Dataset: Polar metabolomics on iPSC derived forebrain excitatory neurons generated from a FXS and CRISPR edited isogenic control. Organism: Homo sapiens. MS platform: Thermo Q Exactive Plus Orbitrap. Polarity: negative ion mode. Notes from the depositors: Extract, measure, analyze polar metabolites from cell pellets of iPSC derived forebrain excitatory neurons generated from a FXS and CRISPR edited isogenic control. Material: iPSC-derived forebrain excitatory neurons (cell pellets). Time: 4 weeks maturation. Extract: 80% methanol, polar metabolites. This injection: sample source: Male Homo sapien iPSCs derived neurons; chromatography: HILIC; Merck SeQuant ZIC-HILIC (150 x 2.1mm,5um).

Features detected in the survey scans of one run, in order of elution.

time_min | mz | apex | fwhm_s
12.58 | 110.023 | 2.3e5 | 7
12.58 | 117.019 | 9.0e4 | 7
12.58 | 107.933 | 3.5e4 | 9
12.60 | 192.911 | 3.5e4 | 17
12.63 | 134.894 | 4.4e4 | 9
12.63 | 125.899 | 3.7e4 | 10
12.67 | 117.019 | 1.6e5 | 4
12.67 | 220.084 | 5.5e4 | 6
12.67 | 136.014 | 5.1e4 | 6
12.67 | 213.186 | 3.6e4 | 25
12.67 | 131.060 | 3.5e4 | 7
12.68 | 441.985 | 4.0e4 | 13
12.70 | 322.067 | 2.5e5 | 12
12.70 | 159.527 | 9.0e4 | 13
12.70 | 320.082 | 7.3e4 | 12
12.70 | 173.008 | 6.2e4 | 16
12.70 | 320.078 | 5.8e4 | 6
12.70 | 165.018 | 5.3e4 | 36
12.70 | 358.010 | 3.5e4 | 12
12.70 | 449.945 | 6.3e4 | 12
12.70 | 559.982 | 4.4e4 | 13
12.72 | 216.051 | 2.2e5 | 15
12.72 | 196.062 | 1.7e5 | 113
12.72 | 284.041 | 1.6e5 | 12
12.72 | 444.943 | 8.6e4 | 13
12.72 | 441.944 | 8.0e4 | 13
12.72 | 201.089 | 6.8e4 | 32
12.72 | 163.050 | 4.8e4 | 13
12.72 | 182.056 | 4.8e4 | 7
12.72 | 164.065 | 4.7e4 | 15
12.72 | 115.014 | 4.6e4 | 9
12.72 | 197.083 | 4.5e4 | 10
12.72 | 160.070 | 4.5e4 | 7
12.72 | 242.068 | 4.4e4 | 4
12.72 | 149.082 | 4.3e4 | 7
12.72 | 130.929 | 4.2e4 | 46
12.72 | 181.051 | 4.2e4 | 13
12.72 | 126.019 | 4.1e4 | 17
12.72 | 168.041 | 4.0e4 | 7
12.72 | 128.526 | 4.0e4 | 12
12.72 | 238.085 | 3.8e4 | 7
12.72 | 217.084 | 3.7e4 | 13
12.72 | 417.994 | 3.7e4 | 12
12.72 | 151.075 | 3.6e4 | 44
12.72 | 141.066 | 3.6e4 | 12
12.72 | 176.065 | 3.4e4 | 7
12.72 | 380.029 | 3.4e4 | 12
12.73 | 364.026 | 5.7e4 | 13
12.75 | 440.022 | 1.5e5 | 14
12.75 | 447.942 | 1.3e5 | 13
12.75 | 663.116 | 1.3e5 | 9
12.75 | 462.004 | 9.9e4 | 16
12.75 | 445.942 | 9.1e4 | 13
12.75 | 152.001 | 4.9e4 | 29
12.75 | 209.009 | 4.8e4 | 15
12.75 | 685.097 | 4.3e4 | 9
12.75 | 418.040 | 5.0e4 | 13
12.77 | 446.943 | 5.6e4 | 14
12.77 | 302.038 | 3.8e4 | 12
12.80 | 76.003 | 6.4e4 | 10
12.80 | 131.090 | 4.6e4 | 54
12.80 | 122.054 | 3.5e4 | 9
12.84 | 123.901 | 9.5e4 | 110
12.87 | 265.057 | 4.5e4 | 25
12.87 | 153.066 | 4.3e4 | 42
12.89 | 117.019 | 1.5e5 | 6
12.89 | 218.104 | 4.7e4 | 17
12.89 | 134.054 | 4.1e4 | 6
12.89 | 154.946 | 3.5e4 | 25
12.92 | 200.173 | 3.5e4 | 25
12.92 | 252.924 | 3.4e4 | 26
12.92 | 94.971 | 3.3e4 | 6
12.94 | 238.910 | 6.3e4 | 78
12.96 | 221.104 | 4.7e4 | 3
12.96 | 158.126 | 4.1e4 | 73
12.96 | 197.894 | 3.7e4 | 13
12.96 | 71.012 | 3.6e4 | 15
12.96 | 211.097 | 3.4e4 | 13
12.99 | 117.020 | 1.8e5 | 7
12.99 | 185.154 | 5.0e4 | 201
12.99 | 197.057 | 4.4e4 | 12
12.99 | 107.933 | 3.7e4 | 16
12.99 | 190.081 | 3.6e4 | 7
13.01 | 178.884 | 6.7e4 | 26
13.01 | 260.893 | 5.9e4 | 116
13.01 | 149.082 | 4.7e4 | 12
13.01 | 186.067 | 4.3e4 | 16
13.01 | 170.071 | 3.7e4 | 6
13.04 | 145.040 | 3.8e4 | 9
13.04 | 234.914 | 3.3e4 | 42
13.06 | 165.091 | 5.6e4 | 191
13.09 | 117.020 | 1.6e5 | 6
13.09 | 131.060 | 4.4e4 | 13
13.09 | 278.116 | 4.0e4 | 13
13.09 | 236.094 | 3.8e4 | 4
13.09 | 127.014 | 3.6e4 | 10
13.09 | 214.109 | 3.4e4 | 12
13.09 | 139.061 | 3.3e4 | 9
13.11 | 114.935 | 3.8e4 | 16
13.11 | 133.013 | 3.3e4 | 13
